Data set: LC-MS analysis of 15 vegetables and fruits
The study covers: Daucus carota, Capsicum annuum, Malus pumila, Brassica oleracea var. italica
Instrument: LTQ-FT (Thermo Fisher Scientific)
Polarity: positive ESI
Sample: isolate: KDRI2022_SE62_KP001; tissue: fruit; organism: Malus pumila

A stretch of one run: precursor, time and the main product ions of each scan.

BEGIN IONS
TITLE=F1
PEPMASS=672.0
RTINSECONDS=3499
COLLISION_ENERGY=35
668.7 48
659.1 55
653.3 54
642.3 32
635.9 48
625.8 33
624.7 21
611.4 23
608.4 34
595.6 21
592.2 20
583.6 22
575.7 30
567.2 100
548.1 19
490.4 32
479.4 29
463.2 29
441.5 29
439.0 21
354.2 28
329.9 20
END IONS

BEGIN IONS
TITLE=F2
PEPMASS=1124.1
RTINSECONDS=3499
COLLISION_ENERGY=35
1124.4 17
1056.0 11
992.0 66
942.5 51
902.7 36
892.0 100
878.4 32
859.6 40
395.3 26
END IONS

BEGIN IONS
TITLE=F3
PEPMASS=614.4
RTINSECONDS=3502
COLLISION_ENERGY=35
600.3 40
596.5 100
595.6 32
586.7 58
582.0 37
579.1 21
578.2 18
572.8 22
547.4 19
524.2 26
518.5 92
495.3 21
471.8 25
445.2 25
428.5 17
421.0 24
407.2 29
380.3 26
353.0 15
307.2 18
305.4 16
292.7 17
END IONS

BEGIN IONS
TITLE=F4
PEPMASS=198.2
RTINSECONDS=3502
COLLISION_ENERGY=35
180.0 36
163.1 25
156.0 16
135.0 15
128.0 41
125.0 20
121.0 56
114.1 39
110.9 44
107.0 64
99.9 34
97.0 100
94.9 33
92.9 42
85.9 22
83.0 86
80.9 53
79.0 18
71.9 19
70.9 12
68.8 42
66.9 27
END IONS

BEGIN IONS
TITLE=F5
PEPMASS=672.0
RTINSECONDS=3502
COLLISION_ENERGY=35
654.3 62
653.0 100
649.7 19
641.0 28
633.5 17
621.4 23
614.7 24
613.6 40
611.7 23
600.5 32
589.2 54
583.5 19
576.2 21
567.3 48
565.4 31
524.2 18
480.0 34
425.4 36
397.2 27
309.2 25
285.1 19
275.1 33
END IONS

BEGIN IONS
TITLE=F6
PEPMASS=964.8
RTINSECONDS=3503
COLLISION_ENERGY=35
948.8 90
946.3 96
929.4 100
928.4 22
890.3 83
881.7 87
823.8 83
561.6 53
374.4 92
END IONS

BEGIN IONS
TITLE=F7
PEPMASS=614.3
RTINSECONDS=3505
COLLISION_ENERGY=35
598.3 26
596.9 81
596.0 100
593.4 36
586.2 14
578.0 25
573.0 39
570.7 13
552.2 12
547.2 22
544.2 32
531.9 36
529.1 23
516.6 13
496.1 16
480.8 42
458.0 20
448.9 14
444.4 16
425.5 18
308.9 27
307.4 20
END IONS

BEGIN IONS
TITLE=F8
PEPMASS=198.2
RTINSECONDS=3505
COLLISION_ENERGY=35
180.1 23
156.9 14
142.0 11
135.0 11
128.1 31
125.0 17
121.0 54
114.1 38
110.8 49
109.0 19
106.9 49
99.9 31
96.9 100
94.8 52
93.0 35
85.9 19
82.9 84
80.8 46
78.9 18
70.9 16
68.9 41
66.8 17
END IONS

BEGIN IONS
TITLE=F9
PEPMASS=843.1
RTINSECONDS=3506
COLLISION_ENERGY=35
835.4 17
834.7 30
825.4 75
824.3 100
820.9 44
818.9 23
804.2 40
797.3 13
782.9 12
778.4 29
776.1 33
756.3 65
714.6 17
711.7 16
690.9 16
631.6 20
603.2 10
521.2 13
517.3 11
361.1 11
339.3 14
266.9 23
END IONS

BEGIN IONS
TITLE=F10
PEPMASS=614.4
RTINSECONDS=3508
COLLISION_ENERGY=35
605.6 91
604.8 69
596.3 61
587.4 48
560.1 61
556.9 37
551.1 64
546.3 37
537.9 100
531.1 30
506.7 54
498.1 32
457.3 51
449.6 51
447.6 32
412.4 75
349.7 47
347.5 44
306.4 78
305.2 37
269.6 29
268.1 32
END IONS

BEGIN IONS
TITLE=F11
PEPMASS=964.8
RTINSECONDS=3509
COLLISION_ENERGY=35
952.1 64
946.3 18
919.3 87
918.6 37
744.0 97
729.5 24
575.2 100
END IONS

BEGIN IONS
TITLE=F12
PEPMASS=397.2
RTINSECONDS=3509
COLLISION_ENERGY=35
380.2 5
379.2 100
339.2 8
309.2 6
253.2 5
END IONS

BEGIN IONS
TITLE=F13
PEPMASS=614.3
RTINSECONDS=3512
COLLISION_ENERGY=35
596.1 100
577.8 40
568.2 15
566.0 45
534.5 16
523.9 31
517.9 13
514.0 28
476.4 14
463.9 14
450.2 22
434.3 18
426.1 12
419.5 27
399.4 16
394.2 17
387.4 11
368.5 13
364.2 10
307.1 13
305.5 12
243.3 21
END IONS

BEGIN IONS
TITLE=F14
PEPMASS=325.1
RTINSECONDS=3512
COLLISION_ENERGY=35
288.9 8
269.1 23
268.1 100
END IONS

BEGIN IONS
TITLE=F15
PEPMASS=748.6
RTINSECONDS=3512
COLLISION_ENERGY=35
731.2 22
730.2 100
723.9 59
718.7 68
711.6 22
704.2 38
701.8 14
694.0 20
686.1 27
681.7 25
678.6 82
622.6 63
614.8 20
590.1 19
568.4 10
503.3 35
462.0 40
461.1 20
443.6 33
368.5 14
357.2 21
245.3 13
END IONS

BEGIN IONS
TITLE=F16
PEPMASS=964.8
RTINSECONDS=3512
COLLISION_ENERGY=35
947.1 28
934.8 49
918.2 72
902.4 31
892.5 14
884.0 7
875.2 12
835.3 100
812.0 7
722.0 28
589.5 5
END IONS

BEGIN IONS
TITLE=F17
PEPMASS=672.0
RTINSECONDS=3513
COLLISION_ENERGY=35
654.4 88
653.3 36
636.2 16
626.6 32
625.6 31
624.6 27
604.6 43
598.2 25
567.2 100
566.5 51
528.1 29
499.0 43
492.0 34
490.1 20
479.3 16
455.4 49
440.4 22
432.9 20
397.3 17
395.4 35
369.2 21
340.2 27
END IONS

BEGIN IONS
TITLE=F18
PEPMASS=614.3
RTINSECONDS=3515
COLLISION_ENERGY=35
597.3 33
596.1 100
586.9 38
582.5 19
576.9 14
573.1 15
567.9 44
562.1 15
516.4 19
500.4 18
499.0 15
440.2 15
431.0 22
427.7 25
427.1 15
401.9 26
388.2 40
338.4 23
317.2 17
307.3 21
236.9 15
217.0 24
END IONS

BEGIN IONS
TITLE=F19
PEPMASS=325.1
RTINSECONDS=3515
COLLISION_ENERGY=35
289.0 7
269.1 24
268.2 100
END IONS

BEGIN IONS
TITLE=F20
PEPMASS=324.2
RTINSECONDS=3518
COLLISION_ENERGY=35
268.1 100
END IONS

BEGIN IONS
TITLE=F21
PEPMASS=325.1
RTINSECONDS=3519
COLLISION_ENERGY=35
307.0 4
288.8 6
269.2 17
268.1 100
END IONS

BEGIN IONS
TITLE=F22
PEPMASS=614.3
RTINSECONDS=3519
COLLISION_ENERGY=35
605.1 12
596.2 100
595.4 28
582.1 10
560.1 13
556.3 15
553.9 18
533.0 24
525.7 11
523.3 14
518.1 11
476.4 14
470.3 16
440.5 9
387.1 9
385.6 11
357.2 9
340.2 13
339.3 18
318.2 14
191.1 8
177.1 21
END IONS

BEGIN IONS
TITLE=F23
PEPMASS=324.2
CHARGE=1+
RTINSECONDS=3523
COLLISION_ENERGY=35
268.1 100
END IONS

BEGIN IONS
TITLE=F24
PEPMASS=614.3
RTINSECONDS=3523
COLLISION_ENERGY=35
612.7 30
605.1 47
604.5 34
597.5 21
596.5 59
595.8 100
593.0 31
578.3 23
568.6 24
556.3 42
522.8 31
497.7 30
401.3 24
388.2 35
384.3 21
351.6 17
349.2 18
341.6 25
339.0 17
317.3 37
310.2 17
254.4 16
END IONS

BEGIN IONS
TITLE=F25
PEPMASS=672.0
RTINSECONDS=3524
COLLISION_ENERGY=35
663.6 31
653.8 58
641.1 43
626.2 60
625.4 94
618.8 54
568.7 19
567.2 100
553.0 24
550.5 21
521.4 32
520.3 21
509.6 33
492.1 56
491.1 42
464.2 27
463.1 42
400.4 20
383.1 26
297.3 21
253.4 29
214.3 25
END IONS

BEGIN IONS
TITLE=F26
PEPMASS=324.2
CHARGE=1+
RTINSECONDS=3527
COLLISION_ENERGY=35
268.1 100
END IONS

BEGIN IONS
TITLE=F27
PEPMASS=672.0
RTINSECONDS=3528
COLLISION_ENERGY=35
654.3 98
653.5 94
645.0 67
622.7 36
614.8 23
613.6 47
605.6 26
600.1 25
595.4 33
580.2 30
567.3 100
541.7 46
524.9 27
509.4 30
498.3 35
453.1 31
448.6 27
383.2 35
353.2 27
282.1 30
281.1 31
246.9 25
END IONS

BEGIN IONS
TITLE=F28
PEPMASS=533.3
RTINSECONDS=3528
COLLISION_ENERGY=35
516.5 29
515.6 26
514.8 33
503.7 29
499.4 18
490.2 19
487.2 17
481.1 29
478.7 31
473.2 29
461.3 22
459.3 41
434.5 12
425.3 16
422.8 27
395.3 14
387.2 16
357.2 15
353.1 100
338.6 15
255.1 30
195.0 22
END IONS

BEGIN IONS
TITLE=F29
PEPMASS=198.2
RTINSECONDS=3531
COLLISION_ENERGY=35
180.1 24
156.2 15
141.9 11
139.0 13
135.1 16
128.1 29
125.0 24
121.0 58
113.9 33
111.0 43
106.9 62
100.0 32
96.8 100
94.9 47
92.9 26
85.9 19
82.9 98
80.9 38
78.9 16
71.9 17
68.9 58
66.9 27
END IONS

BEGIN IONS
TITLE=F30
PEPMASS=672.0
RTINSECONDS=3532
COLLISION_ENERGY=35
663.4 31
655.5 27
647.7 35
630.5 47
623.7 49
609.6 30
599.6 21
573.8 24
571.8 68
567.4 100
548.6 33
531.4 28
523.2 70
469.8 23
439.1 22
413.4 22
408.9 32
367.5 46
337.2 40
316.1 31
295.4 22
257.0 30
END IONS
